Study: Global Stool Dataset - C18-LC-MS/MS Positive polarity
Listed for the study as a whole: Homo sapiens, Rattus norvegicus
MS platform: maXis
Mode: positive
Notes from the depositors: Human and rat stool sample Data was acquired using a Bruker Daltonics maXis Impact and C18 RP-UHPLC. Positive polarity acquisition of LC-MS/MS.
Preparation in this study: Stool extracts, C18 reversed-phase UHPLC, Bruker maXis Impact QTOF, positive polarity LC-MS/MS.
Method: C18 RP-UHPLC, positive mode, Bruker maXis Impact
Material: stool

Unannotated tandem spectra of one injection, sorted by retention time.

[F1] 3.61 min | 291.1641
high:
278.0576
mid:
114.1026 131.1288 157.1086 207.0802 235.0752 263.0688 267.1012 277.0853 279.0616
low:
98.0599 147.0440 175.0384 201.0548 234.0669 236.0805 249.0896 250.0620 252.0768 262.0617 265.0858 280.0688

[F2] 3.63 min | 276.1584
high:
235.0754 263.0700 265.0854
mid:
114.1021 131.1289 157.1083 171.0437 191.0850 207.0803 219.0800 237.0903 247.0753 264.0728 266.0876
low:
98.0597 120.0568 143.0481 144.0563 178.0785 179.0844 189.0693 248.0776

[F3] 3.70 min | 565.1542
high:
272.1993 325.0686 379.0802 391.0807 409.0903 427.1011
mid:
110.0692 120.0790 190.1222 216.1363 295.0589 307.0598 337.0685 349.0694 355.0796 361.0686 433.0924 481.1110 493.1146 511.1214 527.3600 529.1318

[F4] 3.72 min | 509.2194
high:
509.2193
mid:
451.2131
low:
110.0696 120.0790 129.1017 136.0771 143.0823 144.0646 156.0764 159.0886 201.1219 226.1613 233.0959 247.1043 265.0898 278.1201 285.1229 301.1341 311.0601 393.2081 452.2176 453.2157

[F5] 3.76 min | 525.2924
high:
525.2937
low:
271.1301 271.6316

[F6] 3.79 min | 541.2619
high:
541.2624
low:
97.0275 120.0806 129.1005 136.0740 152.0703 159.0926 199.1770 209.0951 215.1374 227.1762 229.1540 243.1299 254.0696 259.0900 271.1322 291.1592 309.1558 316.1905 345.1453 481.2563 539.2672

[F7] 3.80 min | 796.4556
high:
341.1807 440.2498 568.3068 796.4581
mid:
157.0975 185.0921 229.1548 254.1502 339.2022 340.1904 353.2147 357.2115 412.2537 441.2527 457.2739 540.3116 550.2972 569.3101
low:
132.1016 209.0947 266.1503 285.1549

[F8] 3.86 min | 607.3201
high:
159.0913 255.1455 272.1739
mid:
110.0719 120.0795 129.1007 130.0649 156.0753 170.0597 187.0856 200.1430 213.1588 215.1334 227.1539 255.2140 273.1775 385.2527 592.3853
low:
132.0862 175.1173 183.1486 235.1450

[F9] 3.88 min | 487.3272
high:
136.0752 159.0914 185.1283 215.1393
mid:
110.0716 120.0809 157.1337 177.0537 181.0982 195.0847 197.1263 201.1242 204.1322 207.1182 232.1631 237.1176 243.1273 244.1260 270.0984 272.1457 285.1189 346.2193

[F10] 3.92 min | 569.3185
high:
569.3196
low:
293.1434

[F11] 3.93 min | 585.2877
high:
585.2879
low:
110.0719 120.0802 129.1010 130.0621 133.0838 136.0777 156.0781 185.1304 197.1272 200.1387 201.1252 215.1374 226.1171 229.1566 233.1648 244.0929 276.1515 286.1336 293.1422 294.1624 583.2888

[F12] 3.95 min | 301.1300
high:
138.0321 147.0365 205.0152
mid:
116.9643 140.0290 158.9718 160.0458 160.9892 176.9866 179.0002 180.1008 182.0572 202.9992 223.0266 231.0309 249.0411 299.1572
low:
132.9572 146.0381 161.0775 278.0562 293.0680

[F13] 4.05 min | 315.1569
high:
189.0429 233.0697 315.1565
mid:
139.0509 145.0168 161.0645 163.0268 174.0726 183.0771 196.0849 207.0533 251.0798 271.1300 277.0953 293.1419
low:
100.9908 152.0594 205.0903 218.0980 234.0728 240.1118 259.0841

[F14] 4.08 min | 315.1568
high:
189.0428 233.0689 277.0952 315.1563
mid:
145.0161 161.0643 163.0271 174.0722 183.0787 196.0847 207.0538 227.1029 251.0798 293.1419
low:
100.9916 139.0521 181.0352 205.0906 218.0991 249.1154 271.1299 278.1015

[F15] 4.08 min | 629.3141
high:
629.3150
low:
102.0537 120.0798 133.0876 136.0761 169.1312 173.1279 187.1477 201.1212 203.1027 211.1422 215.0991 215.1409 227.1747 229.1205 229.1519 237.1241 245.1208 315.1549 316.1503 367.1833 627.3185

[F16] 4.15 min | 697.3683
high:
697.3687
low:
120.0831 130.0668 133.0868 136.0782 155.0726 177.1150 183.1519 201.1229 215.1410 217.0819 223.1644 245.1178 270.1838 286.1431 341.1559 349.1831 355.1271 383.2165 385.1783 537.2184 635.3906

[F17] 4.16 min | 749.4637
high:
749.4638
low:
110.0706 129.1040 133.0882 159.1004 177.1172 187.1429 229.1572 245.1229 250.1200 341.1511 343.2077 379.1328 383.2181 383.7232 432.1456 519.2150 672.2877 746.9542 747.0526 747.4581 747.5520

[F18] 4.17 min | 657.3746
high:
657.3757

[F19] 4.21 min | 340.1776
high:
145.0166 161.0669 189.0431 233.0699 234.0684 251.0773 277.0942 337.6729 340.1736
mid:
133.0825 142.9824 158.0932 164.0710 167.0798 183.0745 188.0721 191.0368 196.0848 208.0569 278.1006 320.1763 337.1635

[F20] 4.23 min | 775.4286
high:
775.4293
low:
157.1332 176.1038 178.1140 185.1300 187.0680 188.0686 205.0963 227.1744 229.1539 247.1302 297.1134 300.1563 301.1546 325.1812 332.1412 360.2004 391.2055 413.2389 414.2396 545.2347 773.3871

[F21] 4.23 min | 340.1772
high:
133.0882 251.0787 337.6713 340.1743
mid:
45.9961 110.0672 120.0802 133.0659 136.0739 139.0504 145.0151 146.0599 147.0452 177.1140 189.0438 190.0446 196.0838 234.0705 251.0471 304.1240 315.6620 338.1684

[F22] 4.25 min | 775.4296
high:
775.4290
low:
157.1312 159.0909 171.0765 173.1317 183.0746 188.0732 199.1808 205.0944 227.1732 229.1542 230.1146 230.1622 232.1290 244.1296 300.1573 332.1430 375.1646 415.2012 598.3969 772.4409 773.3997

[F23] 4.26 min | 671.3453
high:
671.3445
low:
129.1006 130.0663 136.0773 159.0921 173.1263 201.1241 204.1343 215.1393 227.1759 238.0905 271.1239 288.1317 299.1396 301.1872 302.1869 313.1881 379.1794 438.2227 500.2111 586.3133 613.3448

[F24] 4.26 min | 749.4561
high:
749.4554
low:
120.0811 132.0786 133.0862 136.0743 138.0531 147.0766 155.0802 157.1354 169.1339 185.1649 189.0697 199.1051 226.1265 228.1303 272.1815 332.1434 364.1248 379.1638 415.1498 438.7471 486.2625

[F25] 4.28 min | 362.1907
high:
346.1188
mid:
150.0906 157.0983 176.1069 199.1471 217.0414 230.0486 347.1227 359.6836 362.1918
low:
98.0586 102.0546 124.0754 133.0855 144.0890 177.1109 185.1292 202.1217 207.0524 233.0698 284.1996 360.1853

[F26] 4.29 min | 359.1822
high:
233.0686 359.1825
mid:
145.0162 174.0720 189.0435 196.0849 207.0536 218.0978 251.0795 277.0954 321.1208 337.1689
low:
100.9904 133.0866 161.0642 163.0268 177.1113 205.0909 240.1109 262.1240 315.1569 337.6695

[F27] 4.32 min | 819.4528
high:
819.4528
low:
120.0826 129.1068 130.0870 133.0823 134.0901 177.1124 216.0958 216.1376 242.1525 245.1248 312.1521 331.1313 332.1366 366.2238 403.2257 458.2494 501.2493 510.2836 544.2962 582.3023 760.0891

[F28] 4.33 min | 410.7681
high:
314.1287 332.1375
mid:
120.0807 217.1007 217.1349 231.0540 305.1542 317.1557 333.1389 349.1794 361.1825 393.2067 405.2094
low:
110.0716 136.0717 172.1149 205.0998 218.1382 261.1301 315.1345 334.1431 406.2073

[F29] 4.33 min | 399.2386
high:
120.0793 129.1016
mid:
110.0693 130.1034 131.0818 133.0839 145.0830 166.0614 173.1262 177.1087 180.0990 181.1064 183.1095 209.1017 223.1559 226.1164 251.1456 262.2181 266.1048 346.2739 363.2978 381.3056

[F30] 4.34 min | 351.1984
high:
119.0512 120.0814 133.0853 144.0786 152.0534 159.0922 170.0524 177.1092 195.0919 217.1116 221.0347 233.0894 334.2055
mid:
102.0695 134.0908 167.1514 178.1150 199.0877 223.0755 244.1128 279.0732 306.1205
